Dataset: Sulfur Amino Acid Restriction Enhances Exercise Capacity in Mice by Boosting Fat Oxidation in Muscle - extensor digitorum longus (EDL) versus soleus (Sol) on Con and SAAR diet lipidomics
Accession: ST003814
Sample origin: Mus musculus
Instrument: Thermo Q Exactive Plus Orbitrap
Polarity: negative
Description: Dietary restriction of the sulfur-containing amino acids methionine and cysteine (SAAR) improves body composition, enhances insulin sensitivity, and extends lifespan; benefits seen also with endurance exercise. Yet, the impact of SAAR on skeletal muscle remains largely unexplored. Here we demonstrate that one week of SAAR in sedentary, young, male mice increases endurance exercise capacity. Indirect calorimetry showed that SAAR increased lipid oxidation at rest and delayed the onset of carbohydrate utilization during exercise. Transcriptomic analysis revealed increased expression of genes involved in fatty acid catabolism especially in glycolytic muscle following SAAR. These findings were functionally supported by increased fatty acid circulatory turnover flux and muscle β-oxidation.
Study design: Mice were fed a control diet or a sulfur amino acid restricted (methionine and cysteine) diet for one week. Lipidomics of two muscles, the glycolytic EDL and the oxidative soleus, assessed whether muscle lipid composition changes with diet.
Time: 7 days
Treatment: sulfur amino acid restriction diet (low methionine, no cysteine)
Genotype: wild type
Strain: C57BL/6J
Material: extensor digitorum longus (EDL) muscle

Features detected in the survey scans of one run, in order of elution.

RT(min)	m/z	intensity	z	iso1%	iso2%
16.65	902.685	9.5e5	1	66	18
16.65	747.559	4.0e5	1	47	-
16.65	753.568	3.6e5	1	77	29
16.65	780.708	3.1e5	1	53	-
16.65	706.527	2.7e5	1	48	-
16.65	782.609	1.9e5	1	49	-
16.65	878.640	1.3e5	-	-	-
16.65	753.691	1.3e5	-	-	-
16.65	689.537	1.2e5	-	-	-
16.67	952.707	1.1e6	1	57	19
16.67	836.681	3.0e5	1	42	-
16.67	928.662	2.1e5	1	56	43
16.67	817.801	1.6e5	-	-	-
16.67	867.672	1.6e5	-	-	-
16.69	889.717	9.7e5	1	27	-
16.69	864.670	8.7e5	1	58	-
16.69	810.680	8.1e5	1	54	19
16.69	829.696	2.0e5	-	-	-
16.69	223.028	2.0e5	-	-	-
16.69	984.879	1.4e5	-	-	-
16.69	971.722	1.3e5	-	-	-
16.72	667.553	3.2e5	-	-	-
16.72	695.595	2.6e5	-	-	-
16.72	611.562	1.9e5	-	-	-
16.72	768.671	1.8e5	-	-	-
16.72	632.598	1.5e5	-	-	-
16.72	830.607	1.4e5	-	-	-
16.72	896.720	1.4e5	-	-	-
16.72	625.614	1.3e5	-	-	-
16.74	735.697	4.0e5	1	50	-
16.74	668.578	2.3e5	-	-	-
16.74	935.718	1.5e5	1	63	-
16.76	565.520	8.1e5	1	40	-
16.76	887.724	5.6e5	-	-	-
16.79	900.715	7.2e5	1	52	15
16.79	687.191	6.2e5	1	38	-
16.79	800.617	4.6e5	1	60	-
16.79	738.662	3.4e5	-	-	-
16.79	765.197	2.9e5	1	41	71
16.79	505.416	2.3e5	-	-	-
